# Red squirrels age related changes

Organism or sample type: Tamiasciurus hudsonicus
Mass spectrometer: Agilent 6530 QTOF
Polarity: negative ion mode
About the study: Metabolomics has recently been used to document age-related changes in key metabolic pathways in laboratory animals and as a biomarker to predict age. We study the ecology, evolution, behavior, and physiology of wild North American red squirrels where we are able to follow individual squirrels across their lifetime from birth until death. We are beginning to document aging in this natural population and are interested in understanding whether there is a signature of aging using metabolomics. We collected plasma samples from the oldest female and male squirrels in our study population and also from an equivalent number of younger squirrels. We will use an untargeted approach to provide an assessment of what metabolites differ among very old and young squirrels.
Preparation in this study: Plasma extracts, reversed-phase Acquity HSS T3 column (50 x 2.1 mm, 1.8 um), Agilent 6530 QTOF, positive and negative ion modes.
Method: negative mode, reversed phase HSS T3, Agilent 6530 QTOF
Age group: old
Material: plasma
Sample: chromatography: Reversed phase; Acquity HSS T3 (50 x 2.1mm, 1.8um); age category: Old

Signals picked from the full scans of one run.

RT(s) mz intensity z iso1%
1233 635.344 1.7e3 - -
1234 347.200 1.4e3 1 27
1234 267.196 2.2e3 - -
1234 248.961 1.7e3 - -
1235 815.568 2.1e3 1 46
1235 537.240 1.5e3 - -
1236 465.239 3.4e3 1 25
1236 241.180 1.7e3 - -
1236 476.273 2.2e3 - -
1237 317.212 7.5e3 1 27
1237 691.367 2.1e3 1 37
1237 651.372 2.0e3 1 39
1237 621.362 1.5e3 - -
1237 293.180 1.3e3 - -
1238 385.200 2.5e3 - -
1238 243.196 2.2e3 - -
1238 389.219 1.5e3 - -
1239 180.973 2.7e3 - -
1239 134.864 1.5e3 - -
1240 215.870 1.5e3 - -
1241 309.207 2.9e3 - -
1241 403.212 1.4e3 1 27
1241 315.246 1.2e3 - -
1242 391.284 1.4e3 - -
1242 235.858 1.2e3 - -
1243 379.250 1.2e3 - -
1244 201.889 1.6e3 - -
1245 334.111 1.6e3 - -
1245 145.927 1.5e3 - -
1245 161.045 1.2e3 - -
1247 255.196 1.7e3 - -
1248 134.891 2.9e3 - -
1248 483.260 1.7e3 1 34
1249 315.197 4.4e3 1 24
1249 307.192 2.1e3 - -
1249 361.201 2.1e3 1 21
1250 257.212 5.9e3 1 17
1250 349.239 1.7e3 - -
1252 269.212 5.9e3 1 21
1252 335.224 1.7e3 1 24
1252 134.865 1.5e3 - -
1252 146.930 1.2e3 - -
1252 351.225 1.2e3 - -
1253 379.250 1.8e3 1 28
1253 365.233 3.9e3 1 24
1254 389.218 3.7e3 1 24
1255 381.230 2.7e3 1 30
1255 385.258 1.4e3 - -
1255 621.362 3.3e3 1 42
1256 493.281 6.5e3 1 31
1256 599.322 1.5e3 1 48
1256 267.196 1.2e3 - -
1257 619.343 1.9e3 1 37
1257 289.121 1.4e3 - -
1258 445.296 7.0e3 1 32
1258 119.908 2.0e3 - -
1258 329.232 1.9e3 - -
1258 481.274 1.5e3 - -
1258 134.865 1.3e3 - -
1259 535.326 1.5e3 - -
1260 301.157 1.4e3 - -
1260 241.181 7.0e3 1 14
1260 291.195 1.7e3 - -
1261 313.235 3.4e3 1 24
1261 313.182 3.0e3 1 23
1261 381.229 2.7e3 1 33
1263 279.867 1.3e3 - -
1263 365.232 1.9e3 - -
1263 248.961 1.8e3 - -
1263 146.932 1.2e3 - -
1265 573.438 1.8e3 - -
1265 243.195 1.5e3 - -
1265 242.944 2.0e3 - -
1265 361.218 1.3e3 1 26
1266 473.276 4.9e3 1 32
1266 376.226 4.8e3 - -
1266 413.254 4.2e3 1 28
1266 102.956 2.4e3 - -
1266 144.923 5.2e3 - -
1267 379.249 7.6e3 1 25
1267 377.258 2.0e3 - -
1267 173.926 1.9e3 - -
1267 164.926 2.1e3 - -
1268 503.320 1.6e3 - -
1268 295.159 3.6e3 - -
1269 656.342 2.3e3 1 37
1269 552.330 1.9e3 1 40
1269 329.191 1.5e3 - -
1269 399.232 1.8e3 - -
1271 295.222 1.8e3 - -
1271 381.229 8.1e3 1 27
1272 571.421 4.8e3 1 39
1273 444.297 1.3e3 - -
1273 385.204 1.7e3 - -
1273 267.192 1.5e3 - -
1273 297.205 1.5e3 - -
1274 331.192 2.0e3 - -
1274 384.224 1.6e3 - -
1274 439.275 1.4e3 - -
1274 595.384 2.9e3 1 34
1274 397.258 1.6e3 - -
1275 283.192 2.9e3 1 19
1275 376.209 2.0e3 - -
1275 458.320 1.8e3 - -
1275 467.299 1.4e3 - -
1275 405.260 1.3e3 - -
1276 377.267 2.2e3 1 37
1276 593.370 5.7e3 1 37
1276 535.327 1.3e3 1 26
1277 621.365 6.5e3 1 44
1277 584.357 4.3e3 1 36
1277 697.381 1.8e3 1 38
1277 241.180 1.5e3 - -
1277 375.191 1.4e3 - -
1277 351.229 6.5e3 1 20
1277 383.243 3.1e3 - -
1277 291.196 2.2e3 - -
1277 373.213 1.7e3 - -
1278 307.189 6.8e3 1 21
1278 267.193 1.7e3 - -
1278 333.208 1.6e3 - -
1279 229.181 2.0e3 - -
1279 369.260 1.7e3 1 27
1279 132.938 1.3e3 - -
1279 361.203 2.4e3 1 28
1279 351.168 1.5e3 - -
1280 415.318 2.8e3 1 28
1280 162.839 1.6e3 - -
1280 205.841 1.5e3 - -
1280 233.861 1.2e3 - -
1281 269.212 4.5e3 1 25
1281 102.955 2.1e3 - -
1281 205.839 1.6e3 - -
1283 407.277 1.5e3 - -
1284 405.267 2.9e3 1 35
1284 560.299 2.4e3 1 37
1284 333.136 1.4e3 - -
1284 512.301 4.8e3 1 28
1284 197.153 1.5e3 - -
1284 207.837 1.4e3 - -
1285 536.301 3.8e3 - -
1285 367.246 1.4e3 1 32
1285 487.266 1.4e3 - -
1285 537.312 1.2e3 - -
1285 266.151 4.2e3 - -
1285 309.204 2.8e3 1 17
1286 509.278 2.1e3 1 39
1286 173.926 2.0e3 - -
1286 337.233 1.7e3 - -
1286 356.277 1.3e3 - -
1286 241.181 2.5e3 - -
1286 313.237 2.5e3 - -
1287 269.212 3.8e3 1 29
1287 593.368 3.6e3 1 35
1287 623.380 1.9e3 1 32
1287 267.195 7.5e3 1 19
1287 297.231 2.0e3 - -
1287 132.869 1.5e3 - -
1287 295.381 1.4e3 - -
1287 298.153 1.2e3 - -
1288 407.263 1.5e3 - -
1288 391.284 1.3e3 - -
1289 129.936 2.1e3 - -
1289 353.190 1.5e3 - -
1290 465.320 1.8e3 1 41
1290 145.926 1.6e3 - -
1290 355.251 1.2e3 - -
1291 134.893 4.2e3 - -
1291 110.976 2.0e3 - -
1291 511.293 1.6e3 - -
1291 319.228 1.6e3 - -
1292 299.223 2.3e3 - -
1292 391.280 2.0e3 1 26
1292 307.201 1.9e3 - -
1293 276.161 2.9e3 1 22
1293 289.122 1.2e3 - -
1293 410.196 3.2e3 2 37
1293 317.210 2.7e3 1 18
1293 383.190 2.6e3 1 25
1293 375.235 2.3e3 - -
1293 461.276 1.4e3 - -
1294 269.212 4.7e3 1 20
1294 753.912 1.6e3 - -
1294 775.389 5.1e3 1 48
1295 394.190 1.3e3 2 47
1295 243.197 5.8e3 - -
1295 395.159 4.1e3 - -
1295 431.206 3.6e3 - -
1295 420.094 3.5e3 1 31
1295 414.129 2.8e3 - -
1295 311.220 2.3e3 - -
1295 591.385 2.0e3 1 34
1295 396.163 1.9e3 - -
1295 296.382 1.3e3 - -
1295 416.131 1.2e3 - -
1296 353.193 6.1e3 1 25
1296 378.153 2.6e3 - -
1296 477.320 2.0e3 1 38
1296 421.172 1.7e3 - -
1296 337.235 1.3e3 - -
